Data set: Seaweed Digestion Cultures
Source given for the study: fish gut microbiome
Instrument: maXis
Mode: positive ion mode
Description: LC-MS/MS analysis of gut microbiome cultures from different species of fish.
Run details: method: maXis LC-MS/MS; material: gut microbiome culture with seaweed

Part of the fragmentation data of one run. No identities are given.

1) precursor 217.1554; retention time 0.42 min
217.1551 <1000> 136.9206 <188> 85.0292 <101> 86.0975 <101> 154.9361 <91> 76.0407 <81> 84.0820 <58> 84.0433 <51> 154.1234 <49>

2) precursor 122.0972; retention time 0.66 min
105.0706 <1000> 77.0400 <591> 103.0552 <573> 79.0557 <355> 105.0453 <295> 95.0496 <176> 106.0758 <118> 106.0489 <56> 104.0590 <50>

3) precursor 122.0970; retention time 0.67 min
105.0710 <1000> 103.0555 <665> 77.0398 <457> 105.0459 <396> 79.0549 <349> 106.0734 <128> 95.0502 <99> 104.0582 <91> 80.0579 <63>

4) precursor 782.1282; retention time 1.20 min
144.0815 <1000> 161.1081 <252> 622.0330 <145> 145.0842 <97>

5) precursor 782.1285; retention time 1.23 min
144.0813 <1000> 161.1091 <285> 145.0852 <189> 622.0269 <183>

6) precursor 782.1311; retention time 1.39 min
144.0814 <1000> 622.0282 <188> 161.1087 <185> 145.0848 <133> 162.1129 <41>

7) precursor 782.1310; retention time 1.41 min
144.0814 <1000> 622.0272 <193> 161.1076 <175> 145.0837 <86>

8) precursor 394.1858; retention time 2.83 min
244.2135 <1000> 236.0692 <441> 394.1860 <352> 114.1032 <311> 168.0065 <172> 156.1138 <125> 238.0665 <124> 245.2159 <110> 227.1873 <106> 86.0975 <97>
190.0633 <97> 149.9960 <61> 122.0007 <55> 170.0043 <46> 320.1857 <43>

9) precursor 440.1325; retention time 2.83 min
244.2145 <1000> 114.1036 <225> 280.0199 <210> 440.1338 <199> 438.1334 <182> 282.0156 <129> 156.1134 <104> 245.2168 <102> 227.1858 <101> 213.9509 <95>
211.9554 <91> 165.9529 <71> 234.0134 <69> 266.1925 <68> 379.0824 <54> 86.0994 <53> 193.9475 <49> 281.0197 <46> 236.0137 <41>

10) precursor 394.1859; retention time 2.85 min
244.2136 <1000> 236.0690 <440> 114.1032 <335> 394.1871 <322> 168.0063 <183> 156.1138 <136> 86.0977 <118> 238.0665 <118> 190.0640 <117> 227.1876 <111>
245.2160 <94> 122.0009 <80> 149.9954 <80> 170.0034 <49> 162.0686 <47> 320.1847 <45> 202.1918 <44> 237.0717 <44> 131.1304 <42>

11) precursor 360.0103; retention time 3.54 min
177.1131 <1000>

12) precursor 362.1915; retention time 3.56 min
362.1903 <1000> 89.0593 <790> 149.0936 <654> 267.0515 <654> 218.0989 <571>

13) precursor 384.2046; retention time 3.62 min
384.2034 <1000> 133.0866 <133> 89.0614 <101> 381.7033 <94> 197.0852 <93> 80.0628 <78>

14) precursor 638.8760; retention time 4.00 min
133.0867 <1000> 89.0589 <483> 525.2881 <422> 581.3145 <260> 188.1008 <172> 177.1130 <167> 616.3317 <161> 493.2561 <156> 481.2611 <154> 569.3115 <149>
393.2131 <147> 437.2376 <139>

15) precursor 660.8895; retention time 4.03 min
89.0602 <1000> 133.0854 <849> 546.2507 <525> 525.2870 <451> 221.1384 <356> 177.1099 <353> 547.2650 <276> 166.0893 <258> 613.3369 <240> 239.1504 <229>

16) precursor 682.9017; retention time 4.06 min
133.0869 <1000> 89.0609 <484> 622.0277 <432> 569.3046 <386> 177.1145 <367> 389.1856 <328>

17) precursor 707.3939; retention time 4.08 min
707.3928 <1000> 89.0615 <105> 133.0846 <93> 569.3154 <80> 393.2099 <74> 481.2605 <70> 704.3876 <70> 613.3363 <54> 644.0293 <51> 525.2993 <48>
166.0907 <40> 537.2982 <38> 538.2841 <38> 705.8931 <37> 705.3853 <35> 177.1098 <35> 570.2383 <34> 267.1147 <32>

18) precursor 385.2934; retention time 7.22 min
385.2934 <1000> 123.0810 <115> 137.0589 <104> 123.0408 <71> 237.1163 <58> 107.0868 <54>

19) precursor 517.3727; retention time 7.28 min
517.3725 <1000> 123.0419 <88> 80.9500 <70> 253.1418 <60> 209.1198 <50>

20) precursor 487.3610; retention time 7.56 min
487.3613 <1000> 375.1723 <230> 319.1112 <168> 263.0469 <72> 376.1796 <64> 320.1149 <37> 431.2325 <28> 254.8228 <15> 80.9482 <13> 264.0513 <11>
209.0846 <10> 323.1500 <10> 432.2395 <10> 175.0309 <10> 135.1187 <9>

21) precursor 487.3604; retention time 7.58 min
487.3614 <1000> 375.1725 <275> 319.1110 <174> 376.1742 <92> 263.0467 <88> 320.1137 <50> 264.0524 <41> 123.0430 <29> 431.2313 <20> 181.0832 <19>
138.9070 <19> 196.8656 <17> 165.0526 <17> 140.9021 <14> 377.1771 <13> 251.0844 <13> 80.9514 <13>

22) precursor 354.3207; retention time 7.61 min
99.0629 <1000> 209.0775 <567> 97.0470 <529> 113.0788 <524> 295.1556 <399>

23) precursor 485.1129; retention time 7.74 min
485.1103 <1000> 123.0440 <89> 311.1485 <50> 80.9490 <49> 196.8657 <43> 225.0560 <42> 237.1053 <42> 267.1228 <41> 181.0884 <40> 193.0887 <40>
198.8632 <40> 295.1130 <40> 197.0785 <39> 309.1706 <38> 137.0573 <37> 253.1441 <36> 82.9463 <33> 164.0798 <33>

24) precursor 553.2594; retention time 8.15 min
553.2552 <1000> 550.6270 <112> 419.1864 <60> 123.0419 <52> 209.0817 <48> 207.1027 <38> 197.0816 <37> 123.0861 <35> 121.0617 <34> 251.1271 <32>
237.1081 <30> 216.9243 <29> 182.0880 <29> 277.1494 <28> 181.0819 <26> 163.0722 <25> 265.1082 <25> 195.0992 <24> 420.1850 <24> 200.8638 <24>
347.1793 <24> 193.0860 <24>

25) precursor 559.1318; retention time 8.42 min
559.1307 <1000> 226.9516 <18> 357.0688 <15> 123.0442 <15> 181.0861 <14> 223.0689 <14> 501.3846 <14> 158.9633 <13> 198.8614 <13> 197.0778 <12>
557.4255 <12> 200.9546 <11> 138.0659 <11> 277.0933 <9> 283.0473 <9> 227.0398 <8> 301.0541 <8> 109.1043 <8> 557.2590 <8> 183.0631 <8>
123.0824 <7> 225.0405 <7>

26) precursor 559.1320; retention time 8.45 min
559.1316 <1000> 209.0815 <102> 123.0421 <94> 237.1100 <90> 216.9276 <84> 557.2865 <63> 226.9546 <55> 128.9533 <48> 223.0985 <48> 501.3877 <47>
255.1213 <45> 235.1303 <44> 295.1517 <44> 165.0521 <44> 179.0658 <42> 137.0583 <40> 121.0661 <38> 233.0878 <37>

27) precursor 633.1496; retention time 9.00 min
633.1505 <1000> 123.0423 <42> 237.1112 <20> 355.0671 <19> 242.8472 <18> 195.1002 <15> 137.0567 <13> 193.0815 <12> 357.0675 <12> 179.0648 <12>
226.9509 <11> 287.0080 <11> 356.0712 <11> 299.0611 <11> 211.0918 <10> 181.0844 <10> 253.1095 <9> 225.0621 <9> 347.1834 <9> 165.0540 <9>
268.9968 <9> 285.0049 <8>

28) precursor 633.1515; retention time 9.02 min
633.1498 <1000> 123.0422 <54> 181.0856 <25> 242.8522 <25> 137.0560 <24> 293.1342 <22> 197.0793 <21> 631.4777 <19> 200.9520 <19> 311.1501 <19>
193.0844 <19> 209.1128 <17> 237.1096 <17> 349.1761 <17> 223.0608 <16> 179.0648 <16> 351.1743 <15> 235.1000 <14> 357.1496 <14> 223.0949 <14>
253.1080 <14> 184.8882 <14>

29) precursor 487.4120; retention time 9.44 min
487.4110 <1000> 485.3968 <204> 123.0416 <118> 209.0776 <103> 197.0771 <99> 90.9768 <86> 181.0822 <83> 137.0602 <79> 431.3445 <73> 216.9274 <73>
158.9651 <65> 179.0662 <65> 193.0835 <59> 195.0981 <58> 184.8956 <53> 175.0377 <52> 82.9450 <48> 357.1564 <47> 219.0979 <45> 375.2147 <43>
421.2237 <43> 123.1192 <41>

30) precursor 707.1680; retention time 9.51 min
707.1673 <1000> 123.0424 <25> 237.1104 <17> 184.0708 <16> 251.1295 <14> 197.0756 <14> 179.0678 <14> 193.0847 <12> 226.9532 <12> 181.0824 <12>
253.1066 <11> 195.0992 <11> 367.1739 <11> 287.0052 <10> 295.1500 <9> 379.1693 <9> 221.1137 <9> 323.1517 <8> 423.2086 <8> 200.9562 <8>
235.1290 <8> 279.1237 <8>

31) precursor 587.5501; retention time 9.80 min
587.5486 <1000> 585.4807 <140> 123.0417 <58> 209.0793 <47> 193.0857 <35> 216.9218 <35> 200.9527 <35> 181.0851 <31> 237.1102 <31> 195.0985 <30>
311.1532 <29> 197.0801 <26> 179.0654 <25> 138.0640 <23> 283.1145 <22> 137.0558 <22> 80.9495 <22> 253.1056 <21> 529.4565 <21> 198.8621 <21>
295.1587 <21> 184.8868 <20>

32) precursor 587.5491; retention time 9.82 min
587.5477 <1000> 585.4830 <134> 137.0577 <38> 197.0778 <37> 123.0420 <32> 216.9205 <30> 200.9525 <26> 251.1275 <25> 193.0848 <25> 237.1113 <25>
179.0704 <24> 267.1215 <21> 529.4620 <20> 295.1550 <20> 162.9954 <18> 195.0996 <18> 221.1122 <18> 223.0930 <17> 121.0636 <16> 211.0899 <16>
283.1121 <16> 585.2805 <16>

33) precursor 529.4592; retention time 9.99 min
529.4578 <1000> 527.4423 <113> 123.0415 <74> 209.0810 <61> 137.0563 <50> 181.0819 <47> 193.0827 <45> 237.1078 <38> 179.0675 <36> 223.0945 <34>
200.9484 <34> 216.9228 <33> 158.9629 <32> 206.8949 <30> 197.0773 <28> 325.1630 <26> 283.1136 <25> 165.0880 <25> 211.0930 <24> 271.1152 <24>
295.1138 <23> 249.1146 <22>

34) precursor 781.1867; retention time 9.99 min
781.1875 <1000> 216.9241 <94> 137.0564 <88> 237.1096 <80> 235.1304 <66> 197.0780 <56> 209.0779 <55> 251.1257 <54> 226.9527 <49> 193.0827 <49>
293.1344 <46> 123.0436 <42> 779.4399 <41> 323.1428 <39> 179.0678 <39> 249.1137 <37> 177.0889 <35> 423.2294 <35> 365.1571 <34> 309.1260 <32>
295.1496 <32> 285.1322 <32>

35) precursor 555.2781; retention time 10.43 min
123.0422 <1000> 237.1090 <753> 553.2776 <557> 193.0842 <534> 181.0845 <469> 311.1477 <451> 197.0797 <382> 251.1249 <364> 137.0579 <361> 295.1507 <350>
216.9221 <332> 209.0792 <323> 226.9508 <299> 179.0683 <298> 253.1094 <278> 195.0985 <266> 555.2772 <262> 365.1541 <244> 223.0952 <221> 121.0628 <219>
279.1244 <217> 221.1148 <210>

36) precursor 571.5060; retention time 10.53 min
571.5055 <1000> 123.0423 <99> 237.1096 <80> 195.0997 <76> 181.0836 <65> 197.0781 <64> 137.0591 <59> 307.1514 <39> 179.0694 <37> 569.3096 <36>
223.0946 <35> 569.4888 <31> 209.0770 <30> 253.1045 <30> 267.1219 <30> 193.0841 <29> 265.1019 <27> 323.1469 <26> 293.1335 <25> 311.1470 <25>
309.1358 <25> 295.1497 <25>

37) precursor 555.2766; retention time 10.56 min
123.0417 <1000> 193.0833 <442> 553.2799 <426> 237.1093 <409> 181.0828 <378> 226.9517 <376> 251.1246 <309> 158.9647 <306> 552.6368 <291> 163.0741 <260>
293.1378 <243> 137.0579 <238> 216.9224 <235> 323.1452 <232> 555.2831 <228> 295.1496 <224> 265.1065 <221> 311.1489 <216> 223.0957 <210> 235.1305 <197>
209.0815 <195> 195.1017 <186>

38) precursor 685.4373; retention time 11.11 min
685.4351 <1000> 226.9517 <200> 123.0419 <168> 216.9234 <151> 683.6278 <135> 181.0841 <102> 218.9210 <100> 195.1023 <98> 237.1104 <98> 295.1521 <91>
197.0801 <78> 158.9653 <75> 323.1470 <69> 309.1299 <65> 311.1485 <65> 209.0772 <61> 251.1232 <61> 137.0584 <60> 293.1350 <59> 683.3563 <59>
253.1064 <56> 193.0850 <54>

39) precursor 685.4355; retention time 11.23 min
685.4357 <1000>

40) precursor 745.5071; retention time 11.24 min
83.0619 <1000> 685.4343 <432> 686.4420 <188> 216.9234 <169> 123.0432 <161> 226.9526 <122> 181.0858 <99> 237.1081 <96> 743.6099 <92> 200.9510 <83>
137.0575 <79> 193.0828 <75> 742.6581 <75> 195.0995 <69> 179.0694 <68> 197.0759 <65> 253.1431 <62> 687.4446 <59> 441.2097 <58> 179.1038 <54>
269.1348 <52> 211.0935 <48>

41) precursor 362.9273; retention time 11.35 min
90.9777 <1000> 158.9648 <420> 237.1086 <167> 226.9521 <161> 193.0863 <155> 361.1579 <139> 123.0423 <109> 361.1890 <107> 307.1518 <100> 361.2269 <97>
305.2106 <95> 361.2720 <93> 305.1434 <76> 249.1078 <73> 295.1179 <69> 121.0651 <66> 165.0528 <65> 191.0655 <62> 275.1672 <60> 137.0592 <60>
307.1128 <59> 261.1125 <53>

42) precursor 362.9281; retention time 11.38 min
90.9776 <1000> 158.9648 <604> 226.9514 <348> 361.1490 <299> 361.2683 <163> 307.1507 <161> 295.1170 <141> 123.0437 <141> 305.1348 <128> 237.1090 <127>
193.0887 <110> 305.2106 <100> 307.1212 <99> 361.2379 <98> 233.1129 <89> 305.1750 <85> 179.0685 <84> 249.1103 <84> 223.0951 <83> 293.1359 <81>
207.1008 <80> 162.9971 <79>

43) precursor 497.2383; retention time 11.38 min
158.9651 <1000> 90.9779 <754> 226.9519 <674> 123.0432 <521> 237.1113 <361> 209.0793 <329> 495.2563 <289> 137.0588 <254> 223.0961 <251> 221.1155 <243>
193.0859 <220> 181.0828 <211> 121.0619 <191> 235.1303 <190> 253.1069 <182> 195.1008 <173> 497.2389 <168> 253.1415 <167> 251.1239 <161> 163.0716 <156>
238.1139 <153> 293.1353 <146>

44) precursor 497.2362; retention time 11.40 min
158.9644 <1000> 226.9519 <514> 90.9772 <493> 123.0432 <465> 237.1083 <309> 195.1009 <297> 209.0792 <260> 495.2509 <258> 193.0850 <242> 181.0841 <229>
251.1257 <225> 295.1566 <222> 223.0947 <180> 121.0630 <177> 179.0677 <156> 179.1040 <149> 267.1198 <142> 137.0572 <141> 253.1055 <134> 197.0783 <127>
235.1301 <127> 311.1486 <120>

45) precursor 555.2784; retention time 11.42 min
123.0424 <1000> 216.9232 <995> 158.9645 <912> 237.1084 <862> 181.0838 <798> 226.9527 <737> 90.9775 <580> 553.2729 <527> 295.1528 <517> 555.2778 <506>
311.1471 <474> 179.0674 <448> 197.0784 <429> 552.6379 <408> 193.0857 <348> 209.0777 <324> 139.0741 <314> 121.0631 <313> 293.1357 <293> 163.0723 <292>
351.1763 <285> 551.6349 <282>

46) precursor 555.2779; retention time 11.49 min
226.9529 <1000> 123.0425 <958> 553.2919 <813> 237.1095 <754> 216.9223 <705> 158.9653 <686> 552.6364 <670> 181.0839 <520> 197.0791 <478> 195.1005 <477>
555.2771 <452> 193.0854 <434> 209.0809 <427> 179.0689 <424> 90.9779 <376> 137.0584 <354> 235.1304 <330> 223.0922 <309> 239.0911 <296> 307.1526 <290>
253.1402 <285> 251.1259 <282>

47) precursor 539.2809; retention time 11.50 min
282.2804 <1000> 123.0421 <442> 200.9519 <347> 237.1099 <307> 537.2535 <254> 256.2640 <252> 181.0833 <239> 179.0706 <228> 283.2841 <221> 295.1545 <205>
137.0577 <202> 539.2811 <191> 299.3039 <189> 163.0742 <183> 195.0998 <182> 537.2883 <177> 209.0793 <173> 293.1388 <162> 235.1316 <150> 265.1047 <150>
311.2943 <145> 281.2970 <142>

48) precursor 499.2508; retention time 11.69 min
158.9644 <1000> 226.9507 <748> 90.9773 <622> 123.0423 <541> 237.1098 <307> 181.0825 <188> 253.1049 <183> 251.1257 <180> 223.0920 <158> 179.0669 <153>
197.0797 <153> 295.1538 <146> 497.2674 <145> 209.0791 <125> 162.9980 <124> 295.1172 <122> 497.2364 <122> 367.1734 <121> 137.0561 <120> 307.1562 <114>
499.2563 <112> 163.0724 <104>

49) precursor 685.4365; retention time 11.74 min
685.4363 <1000> 683.6334 <82> 226.9513 <80> 123.0421 <75> 267.1208 <55> 237.1105 <50> 158.9654 <50> 137.0577 <50> 181.0841 <45> 251.1250 <41>
253.1056 <38> 193.0842 <36> 223.0941 <36> 197.0778 <34> 209.0789 <33> 683.3478 <33> 325.1626 <32> 311.1459 <32> 195.0999 <31> 216.9235 <30>
179.0697 <28> 351.1875 <27>

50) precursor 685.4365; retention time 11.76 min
685.4367 <1000> 683.6270 <122> 123.0434 <84> 216.9250 <75> 237.1141 <70> 158.9639 <63> 137.0578 <60> 226.9520 <55> 683.3573 <48> 193.0839 <47>
295.1530 <47> 181.0838 <42> 267.1208 <40> 175.0356 <37> 197.0802 <37> 325.1628 <37> 223.0979 <36> 253.1043 <36> 251.1243 <35> 351.1833 <34>
195.1012 <33> 367.1706 <32>

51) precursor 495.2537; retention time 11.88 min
158.9648 <1000> 90.9775 <641> 226.9506 <550> 193.0821 <464> 123.0406 <424> 493.2309 <408> 237.1101 <326> 137.0561 <309> 495.2502 <292> 493.2807 <286>
223.0964 <250> 197.0775 <228> 323.1461 <227> 209.0797 <222> 251.1252 <221> 162.9974 <205> 249.1110 <195> 351.1767 <195> 179.0671 <192> 295.1513 <185>
307.1537 <181> 195.0990 <175>

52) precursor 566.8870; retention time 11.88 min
226.9519 <1000> 158.9646 <599> 90.9779 <274> 123.0419 <160> 193.0839 <154> 237.1108 <121> 209.0802 <109> 323.1443 <105> 179.0677 <87> 197.0791 <78>
253.1073 <76> 295.1510 <76> 137.0562 <68> 335.1804 <64> 177.0897 <64> 263.1272 <63> 181.0834 <62> 235.1295 <61> 265.1012 <60> 221.1153 <59>
267.1206 <56> 249.1099 <56>

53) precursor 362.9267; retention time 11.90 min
90.9776 <1000> 158.9644 <601> 226.9528 <362> 361.1509 <181> 193.0821 <129> 307.1529 <127> 237.1116 <117> 295.1534 <102> 305.1345 <95> 361.2744 <87>
307.1183 <84> 293.1373 <68> 277.1381 <60> 163.0714 <51> 361.2022 <50> 305.2120 <48> 221.1147 <45> 223.0938 <44> 251.1277 <44> 123.0400 <43>
295.1233 <42>

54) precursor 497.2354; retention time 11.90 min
158.9642 <1000> 226.9516 <712> 90.9774 <547> 123.0434 <391> 237.1103 <380> 495.2556 <213> 181.0836 <210> 209.0770 <178> 253.1050 <178> 179.0666 <175>
193.0843 <175> 137.0571 <153> 223.0930 <150> 195.1006 <144> 277.1404 <141> 177.0897 <135> 251.1250 <132> 267.1189 <115> 295.1175 <113> 235.0989 <113>
235.1293 <113> 197.0777 <108>

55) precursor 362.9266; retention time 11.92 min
90.9778 <1000> 158.9648 <860> 226.9532 <342> 307.1511 <239> 193.0855 <147> 191.0666 <124> 237.1114 <124> 361.2721 <122> 235.0959 <119> 305.1364 <117>
161.0183 <104> 179.0691 <97> 305.2124 <95> 162.9992 <94> 249.1102 <92> 123.0424 <83> 361.1503 <83> 219.0977 <80> 195.0993 <78> 295.1181 <69>
361.2317 <69> 307.1103 <68>

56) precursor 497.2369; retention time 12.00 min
158.9649 <1000> 226.9522 <684> 90.9779 <554> 123.0431 <411> 237.1108 <384> 179.0681 <349> 181.0838 <235> 235.1301 <209> 253.1037 <206> 251.1260 <202>
495.2537 <182> 137.0584 <177> 195.1000 <154> 193.0817 <153> 197.0787 <152> 179.1068 <149> 223.0950 <147> 165.0518 <146> 121.0625 <131> 163.0739 <121>
209.0780 <118> 497.2323 <116>

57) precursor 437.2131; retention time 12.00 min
193.0824 <1000> 435.2162 <944> 123.0421 <885> 209.0782 <704> 237.1107 <555> 181.0825 <518> 162.9966 <510> 293.1345 <465> 251.1274 <444> 221.1130 <435>
163.0735 <402> 379.1701 <369> 377.2613 <337> 381.1874 <311> 309.1342 <309> 197.0796 <306> 191.0688 <301> 307.1510 <297> 121.0633 <291> 263.1631 <286>
235.1296 <284> 124.0470 <274>
